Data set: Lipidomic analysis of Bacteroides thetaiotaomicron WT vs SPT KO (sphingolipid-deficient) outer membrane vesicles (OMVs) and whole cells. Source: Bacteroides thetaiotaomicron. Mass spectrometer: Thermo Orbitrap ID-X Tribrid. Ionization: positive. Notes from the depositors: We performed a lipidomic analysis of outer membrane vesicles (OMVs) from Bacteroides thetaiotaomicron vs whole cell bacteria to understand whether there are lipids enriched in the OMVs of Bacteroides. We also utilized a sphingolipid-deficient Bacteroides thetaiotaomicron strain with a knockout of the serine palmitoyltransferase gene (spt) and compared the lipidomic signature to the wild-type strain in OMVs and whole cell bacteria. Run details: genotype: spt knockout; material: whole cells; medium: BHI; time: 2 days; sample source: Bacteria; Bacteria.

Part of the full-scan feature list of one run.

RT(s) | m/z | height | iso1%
805 | 839.762 | 4.2e4 | -
805 | 476.865 | 1.3e5 | -
805 | 685.804 | 8.5e4 | -
805 | 742.798 | 8.4e4 | -
805 | 682.794 | 8.4e4 | -
805 | 559.845 | 7.7e4 | -
805 | 724.787 | 7.6e4 | -
805 | 810.785 | 7.2e4 | -
805 | 719.798 | 5.9e4 | -
805 | 354.886 | 5.6e4 | -
805 | 615.815 | 5.4e4 | -
805 | 677.785 | 5.3e4 | -
805 | 390.885 | 5.2e4 | -
805 | 574.846 | 5.1e4 | -
805 | 805.746 | 5.0e4 | -
805 | 862.735 | 5.0e4 | -
805 | 316.881 | 4.5e4 | -
805 | 441.316 | 4.2e4 | -
806 | 774.761 | 1.1e5 | -
806 | 311.940 | 6.8e4 | -
806 | 901.733 | 6.4e4 | -
806 | 988.700 | 6.2e4 | -
806 | 634.798 | 6.1e4 | -
806 | 512.416 | 5.7e4 | -
806 | 811.762 | 5.2e4 | -
806 | 568.870 | 4.9e4 | -
806 | 950.706 | 4.7e4 | -
806 | 960.724 | 4.6e4 | -
806 | 336.886 | 4.6e4 | -
806 | 698.828 | 6.0e4 | -
806 | 702.786 | 5.6e4 | -
806 | 892.737 | 5.4e4 | -
807 | 768.798 | 1.4e5 | -
807 | 635.800 | 9.9e4 | -
807 | 552.837 | 9.8e4 | -
807 | 381.298 | 7.3e4 | -
807 | 774.815 | 6.1e4 | -
807 | 594.801 | 5.6e4 | -
807 | 792.747 | 5.3e4 | -
807 | 605.794 | 5.2e4 | -
807 | 653.298 | 4.7e4 | -
807 | 232.928 | 2.2e5 | -
807 | 641.794 | 1.2e5 | -
807 | 795.755 | 7.7e4 | -
807 | 1014.697 | 7.0e4 | -
807 | 802.762 | 5.6e4 | -
807 | 717.776 | 5.1e4 | -
807 | 636.817 | 4.6e4 | -
807 | 720.843 | 4.5e4 | -
807 | 748.764 | 1.8e5 | -
807 | 630.841 | 1.4e5 | -
807 | 822.769 | 1.3e5 | -
807 | 641.816 | 1.0e5 | -
807 | 860.610 | 9.5e4 | -
807 | 619.811 | 6.4e4 | -
807 | 237.079 | 6.3e4 | -
807 | 771.752 | 6.0e4 | -
807 | 802.787 | 5.2e4 | -
807 | 993.697 | 5.1e4 | -
807 | 819.728 | 4.9e4 | -
807 | 659.805 | 4.9e4 | -
807 | 680.480 | 4.7e4 | -
808 | 611.811 | 9.3e4 | -
808 | 714.825 | 8.7e4 | -
808 | 526.431 | 8.2e4 | -
808 | 424.363 | 6.9e4 | -
808 | 758.776 | 6.7e4 | -
808 | 590.885 | 5.6e4 | -
808 | 536.829 | 4.8e4 | -
808 | 814.770 | 4.7e4 | -
808 | 734.800 | 9.8e4 | -
808 | 606.824 | 8.7e4 | -
808 | 652.855 | 7.9e4 | -
808 | 757.757 | 6.1e4 | -
809 | 700.810 | 2.0e5 | -
809 | 304.285 | 1.2e5 | -
809 | 706.798 | 5.4e4 | -
809 | 681.804 | 5.4e4 | -
809 | 388.902 | 4.9e4 | -
809 | 419.883 | 4.7e4 | -
809 | 262.923 | 4.6e4 | -
809 | 244.264 | 1.5e5 | -
809 | 427.882 | 1.3e5 | -
809 | 776.738 | 1.2e5 | -
809 | 938.712 | 1.1e5 | -
809 | 373.910 | 8.8e4 | -
809 | 348.868 | 8.3e4 | -
809 | 532.830 | 7.2e4 | -
809 | 686.439 | 6.7e4 | -
809 | 310.238 | 6.5e4 | -
809 | 555.846 | 6.1e4 | -
809 | 1426.391 | 6.1e4 | -
809 | 327.078 | 4.3e4 | -
809 | 428.911 | 4.2e4 | -
809 | 761.761 | 9.6e4 | -
809 | 215.921 | 7.0e4 | -
809 | 873.732 | 6.0e4 | -
809 | 695.786 | 5.6e4 | -
809 | 741.770 | 5.5e4 | -
809 | 676.790 | 5.4e4 | -
809 | 768.769 | 5.3e4 | -
809 | 316.881 | 4.2e4 | -
810 | 870.724 | 1.8e5 | -
810 | 450.873 | 1.5e5 | -
810 | 584.868 | 1.4e5 | -
810 | 651.810 | 1.0e5 | -
810 | 946.710 | 9.8e4 | -
810 | 646.838 | 9.3e4 | -
810 | 750.782 | 5.7e4 | -
810 | 546.814 | 5.5e4 | -
810 | 220.935 | 4.9e4 | -
810 | 232.928 | 2.3e5 | -
810 | 516.880 | 2.0e5 | -
810 | 687.798 | 8.5e4 | -
810 | 628.794 | 8.1e4 | -
810 | 777.769 | 7.0e4 | -
810 | 984.702 | 5.0e4 | -
810 | 403.854 | 4.5e4 | -
811 | 859.606 | 1.5e5 | -
811 | 444.888 | 9.3e4 | -
811 | 559.811 | 8.9e4 | -
811 | 638.810 | 8.6e4 | -
811 | 703.787 | 8.6e4 | -
811 | 250.178 | 8.4e4 | -
811 | 829.748 | 8.3e4 | -
811 | 607.800 | 7.9e4 | -
811 | 673.782 | 7.5e4 | -
811 | 860.733 | 5.8e4 | -
811 | 898.755 | 5.6e4 | -
811 | 683.782 | 5.4e4 | -
811 | 714.767 | 2.2e5 | -
811 | 782.755 | 1.8e5 | -
811 | 456.317 | 1.5e5 | -
811 | 884.739 | 1.4e5 | -
811 | 578.792 | 1.2e5 | -
811 | 712.790 | 9.5e4 | -
811 | 384.868 | 8.4e4 | -
811 | 336.913 | 7.9e4 | -
811 | 272.295 | 7.2e4 | -
811 | 286.898 | 5.8e4 | -
811 | 669.796 | 5.7e4 | -
811 | 518.860 | 5.1e4 | -
811 | 664.786 | 4.9e4 | -
811 | 672.804 | 4.6e4 | -
811 | 390.917 | 2.2e5 | -
811 | 728.783 | 1.6e5 | -
811 | 544.853 | 1.5e5 | -
811 | 850.742 | 1.2e5 | -
811 | 495.869 | 8.8e4 | -
811 | 539.838 | 7.4e4 | -
811 | 781.768 | 7.1e4 | -
811 | 626.797 | 6.7e4 | -
811 | 755.786 | 6.2e4 | -
811 | 591.818 | 5.7e4 | -
811 | 379.927 | 5.0e4 | -
811 | 672.829 | 4.3e4 | -
812 | 844.725 | 1.4e5 | -
812 | 359.895 | 1.2e5 | -
812 | 722.766 | 7.7e4 | -
812 | 833.746 | 7.5e4 | -
812 | 747.774 | 6.0e4 | -
812 | 547.827 | 5.3e4 | -
812 | 734.749 | 1.6e5 | -
812 | 500.883 | 1.4e5 | -
812 | 762.780 | 1.1e5 | -
812 | 554.855 | 7.6e4 | -
812 | 901.733 | 6.3e4 | -
812 | 734.776 | 4.8e4 | -
812 | 632.823 | 2.2e5 | -
812 | 660.795 | 1.7e5 | -
812 | 586.831 | 1.0e5 | -
812 | 506.858 | 8.1e4 | -
812 | 713.780 | 7.7e4 | -
812 | 826.740 | 5.6e4 | -
812 | 634.811 | 5.4e4 | -
813 | 631.803 | 1.1e5 | -
813 | 858.741 | 1.0e5 | -
813 | 790.753 | 9.8e4 | -
813 | 549.829 | 9.7e4 | -
813 | 557.840 | 8.5e4 | -
813 | 771.775 | 7.5e4 | -
813 | 388.902 | 4.7e4 | -
813 | 361.866 | 4.4e4 | -
813 | 816.752 | 2.1e5 | -
813 | 232.928 | 1.8e5 | -
813 | 330.896 | 1.3e5 | -
813 | 583.823 | 1.1e5 | -
813 | 489.853 | 1.1e5 | -
813 | 1000.683 | 7.7e4 | -
813 | 322.952 | 7.6e4 | -
813 | 308.936 | 6.9e4 | -
813 | 622.801 | 6.8e4 | -
813 | 974.683 | 6.8e4 | -
813 | 614.807 | 5.8e4 | -
813 | 436.851 | 4.7e4 | -
814 | 638.840 | 2.2e5 | -
814 | 441.898 | 9.6e4 | -
814 | 708.750 | 8.9e4 | -
814 | 674.811 | 8.7e4 | -
814 | 487.858 | 8.1e4 | -
814 | 690.789 | 7.7e4 | -
814 | 570.823 | 7.6e4 | -
814 | 200.938 | 7.6e4 | -
814 | 514.844 | 7.4e4 | -
814 | 468.390 | 7.3e4 | -
814 | 770.774 | 6.9e4 | -
814 | 644.857 | 6.5e4 | -
814 | 571.856 | 6.0e4 | -
814 | 558.868 | 5.5e4 | -
814 | 282.204 | 2.1e5 | -
814 | 576.815 | 1.3e5 | -
814 | 597.809 | 1.0e5 | -
814 | 830.768 | 1.0e5 | -
814 | 511.836 | 9.9e4 | -
814 | 918.729 | 7.4e4 | -
814 | 521.852 | 7.2e4 | -
814 | 962.707 | 7.1e4 | -
814 | 792.746 | 5.2e4 | -
814 | 838.760 | 5.0e4 | -
814 | 718.276 | 4.6e4 | -
814 | 655.808 | 4.6e4 | -
814 | 810.786 | 4.6e4 | -
814 | 752.801 | 4.3e4 | -
814 | 1006.838 | 1.5e5 | 98
814 | 511.856 | 9.6e4 | -
814 | 820.747 | 7.9e4 | -
814 | 480.887 | 7.2e4 | -
814 | 620.824 | 7.0e4 | -
814 | 525.851 | 5.6e4 | -
814 | 1148.651 | 5.3e4 | -
814 | 534.859 | 5.2e4 | -
814 | 550.870 | 5.1e4 | -
814 | 934.725 | 4.9e4 | -
814 | 737.782 | 4.7e4 | -
814 | 360.896 | 4.5e4 | -
815 | 709.781 | 1.2e5 | -
815 | 613.817 | 1.0e5 | -
815 | 543.824 | 7.3e4 | -
815 | 496.421 | 7.0e4 | -
815 | 839.739 | 6.4e4 | -
815 | 652.515 | 5.4e4 | -
815 | 529.821 | 4.5e4 | -
815 | 875.734 | 4.3e4 | -
815 | 802.737 | 2.3e5 | -
815 | 362.886 | 2.3e5 | -
815 | 232.928 | 2.1e5 | -
815 | 274.975 | 1.7e5 | -
815 | 229.937 | 1.1e5 | -
815 | 398.884 | 1.1e5 | -
815 | 696.782 | 9.3e4 | -
815 | 563.815 | 9.1e4 | -
815 | 788.772 | 8.4e4 | -
815 | 600.817 | 8.1e4 | -
815 | 593.839 | 7.1e4 | -
815 | 906.695 | 6.8e4 | -
815 | 452.395 | 6.3e4 | -
815 | 764.770 | 6.0e4 | -
815 | 782.813 | 5.8e4 | -
815 | 528.842 | 5.8e4 | -
815 | 774.814 | 5.7e4 | -
815 | 568.870 | 5.4e4 | -
815 | 668.805 | 5.2e4 | -
815 | 442.868 | 5.0e4 | -
815 | 220.935 | 4.9e4 | -
815 | 904.719 | 4.8e4 | -
816 | 545.830 | 1.6e5 | -
816 | 579.823 | 1.3e5 | -
816 | 475.837 | 8.1e4 | -
816 | 727.767 | 8.1e4 | -
816 | 268.926 | 7.5e4 | -
816 | 689.769 | 6.2e4 | -
816 | 926.728 | 5.8e4 | -
816 | 832.745 | 5.6e4 | -
816 | 528.858 | 5.2e4 | -
816 | 403.854 | 4.3e4 | -
816 | 218.911 | 9.7e4 | -
816 | 498.859 | 6.1e4 | -
816 | 427.282 | 6.1e4 | -
816 | 741.769 | 7.7e4 | -
816 | 345.879 | 7.7e4 | -
816 | 916.716 | 6.2e4 | -
816 | 636.816 | 5.6e4 | -
816 | 954.701 | 5.4e4 | -
816 | 684.283 | 4.7e4 | -
816 | 676.288 | 4.7e4 | -
816 | 634.798 | 4.6e4 | -
817 | 462.850 | 2.4e5 | -
817 | 644.802 | 1.1e5 | -
817 | 478.826 | 8.9e4 | -
817 | 368.901 | 6.3e4 | -
817 | 628.818 | 6.1e4 | -
817 | 814.771 | 6.0e4 | -
817 | 776.794 | 6.0e4 | -
817 | 866.737 | 5.3e4 | -
817 | 1068.669 | 5.2e4 | -
817 | 675.813 | 5.1e4 | -
817 | 836.785 | 4.2e4 | -
817 | 486.867 | 2.3e5 | -
817 | 617.816 | 1.2e5 | -
817 | 430.872 | 1.1e5 | -
817 | 492.843 | 1.1e5 | -
817 | 878.722 | 1.0e5 | -
817 | 518.843 | 9.2e4 | -
817 | 332.316 | 8.3e4 | -
817 | 365.912 | 8.2e4 | -
817 | 860.733 | 7.8e4 | -
817 | 290.296 | 7.7e4 | -
817 | 706.773 | 6.9e4 | -
817 | 351.896 | 6.8e4 | -
817 | 925.711 | 5.9e4 | -
817 | 974.682 | 5.6e4 | -
817 | 436.851 | 4.6e4 | -
818 | 232.928 | 2.2e5 | -
818 | 808.754 | 1.9e5 | -
818 | 932.695 | 1.0e5 | -
818 | 310.238 | 6.8e4 | -
818 | 805.745 | 6.8e4 | -
818 | 907.726 | 6.0e4 | -
818 | 825.745 | 5.0e4 | -
818 | 454.867 | 2.4e5 | -
818 | 743.775 | 9.6e4 | -
818 | 876.741 | 8.7e4 | -
818 | 699.790 | 8.3e4 | -
818 | 311.098 | 7.1e4 | -
818 | 693.773 | 6.9e4 | -
818 | 795.754 | 6.6e4 | -
818 | 673.782 | 6.0e4 | -
818 | 316.880 | 4.8e4 | -
818 | 421.233 | 7.3e4 | -
818 | 700.782 | 6.6e4 | -
818 | 676.789 | 6.5e4 | -
818 | 276.946 | 5.2e4 | -
818 | 702.786 | 5.2e4 | -
818 | 354.885 | 4.8e4 | -
819 | 647.811 | 8.1e4 | -
819 | 652.797 | 2.2e5 | -
819 | 413.866 | 8.9e4 | -
819 | 898.756 | 5.7e4 | -
819 | 746.783 | 1.9e5 | -
819 | 466.871 | 8.6e4 | -
819 | 803.741 | 7.0e4 | -
819 | 871.728 | 6.2e4 | -
819 | 826.740 | 5.5e4 | -
819 | 873.733 | 5.4e4 | -
819 | 375.881 | 4.6e4 | -
819 | 419.883 | 4.5e4 | -
819 | 273.955 | 4.3e4 | -
820 | 607.825 | 7.1e4 | -
820 | 283.908 | 6.8e4 | -
820 | 621.813 | 4.7e4 | -
820 | 621.782 | 4.7e4 | -
820 | 680.827 | 4.2e4 | -
820 | 695.786 | 6.4e4 | -
820 | 503.268 | 6.0e4 | -
820 | 768.769 | 5.5e4 | -
820 | 436.905 | 5.0e4 | -
820 | 509.885 | 4.9e4 | -
821 | 237.164 | 5.2e4 | -
821 | 512.416 | 4.8e4 | -
821 | 638.309 | 4.7e4 | -
821 | 974.683 | 4.6e4 | -
821 | 290.925 | 9.5e4 | -
821 | 416.856 | 7.6e4 | -
821 | 242.211 | 5.1e4 | -
821 | 681.804 | 4.5e4 | -
821 | 356.910 | 4.5e4 | -
821 | 798.763 | 5.4e4 | -
821 | 926.728 | 5.3e4 | -
821 | 442.868 | 4.8e4 | -
822 | 1006.700 | 6.1e4 | -
822 | 693.774 | 4.9e4 | -
822 | 838.762 | 4.5e4 | -
822 | 484.843 | 4.5e4 | -
822 | 522.839 | 2.2e5 | -
822 | 767.778 | 5.2e4 | -
822 | 952.725 | 4.2e4 | -
823 | 616.825 | 1.9e5 | -
823 | 814.771 | 6.4e4 | -
823 | 649.789 | 4.2e4 | -
823 | 672.829 | 4.9e4 | -
823 | 563.857 | 4.6e4 | -
823 | 582.832 | 4.3e4 | -
823 | 688.768 | 6.3e4 | -
823 | 553.824 | 5.9e4 | -
824 | 254.910 | 7.0e4 | -
824 | 824.742 | 5.7e4 | -
824 | 668.804 | 5.4e4 | -
824 | 579.844 | 5.2e4 | -
824 | 424.897 | 4.4e4 | -
825 | 322.898 | 7.9e4 | -
825 | 825.744 | 5.8e4 | -
825 | 720.784 | 1.5e5 | -
825 | 795.754 | 6.0e4 | -
825 | 534.859 | 5.5e4 | -
825 | 498.859 | 4.4e4 | -
825 | 504.845 | 4.2e4 | -
825 | 455.855 | 4.2e4 | -
825 | 708.804 | 4.9e4 | -
825 | 426.856 | 4.4e4 | -
826 | 564.827 | 4.4e4 | -
